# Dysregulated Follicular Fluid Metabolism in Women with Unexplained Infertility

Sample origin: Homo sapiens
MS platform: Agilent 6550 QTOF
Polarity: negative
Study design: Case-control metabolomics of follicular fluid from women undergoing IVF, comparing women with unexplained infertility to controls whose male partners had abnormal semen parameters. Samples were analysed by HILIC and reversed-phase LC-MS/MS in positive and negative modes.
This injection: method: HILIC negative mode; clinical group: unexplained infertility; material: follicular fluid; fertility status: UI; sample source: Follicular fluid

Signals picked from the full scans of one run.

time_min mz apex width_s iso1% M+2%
7.10 331.0639 2.2e3 45 - -
7.10 168.0272 1.6e3 44 - -
7.10 250.0363 1.5e3 42 - -
7.10 487.1586 1.3e3 41 - -
7.10 193.0474 1.1e3 18 - -
7.10 333.1019 8.2e2 33 - -
7.10 255.0445 7.9e2 27 - -
7.10 261.0520 6.8e2 35 - -
7.10 627.5514 6.7e2 39 - -
7.10 489.1548 6.6e2 42 - -
7.10 635.0524 5.3e2 18 - -
7.10 220.0604 5.3e2 36 - -
7.10 436.0611 5.2e2 14 - -
7.10 558.1948 5.0e2 13 - -
7.10 995.0350 5.0e2 20 - -
7.13 188.0896 2.5e3 17 - -
7.13 349.0852 1.9e3 20 - -
7.13 346.0855 1.8e3 53 - -
7.13 395.2702 1.2e3 33 - -
7.13 353.1945 1.0e3 45 - -
7.13 351.0857 9.5e2 17 - -
7.13 314.0965 9.4e2 13 - -
7.13 118.0274 8.3e2 73 - -
7.13 337.2010 7.4e2 32 - -
7.13 879.0201 6.8e2 18 - -
7.13 188.0324 6.6e2 32 - -
7.13 899.0281 6.5e2 23 - -
7.13 303.0510 6.3e2 19 - -
7.13 457.1827 5.6e2 20 - -
7.13 949.0377 4.8e2 9 - -
7.13 881.0365 4.7e2 16 - -
7.19 203.0164 2.3e3 12 - -
7.19 599.3116 1.9e3 15 - -
7.19 361.0906 1.3e3 24 - -
7.19 231.9275 1.0e3 94 - -
7.19 297.1482 9.4e2 48 - -
7.19 618.0710 5.1e2 18 - -
7.29 494.1875 1.8e3 8 - -
7.29 187.9382 9.5e2 106 - -
7.29 517.2207 9.2e2 13 - -
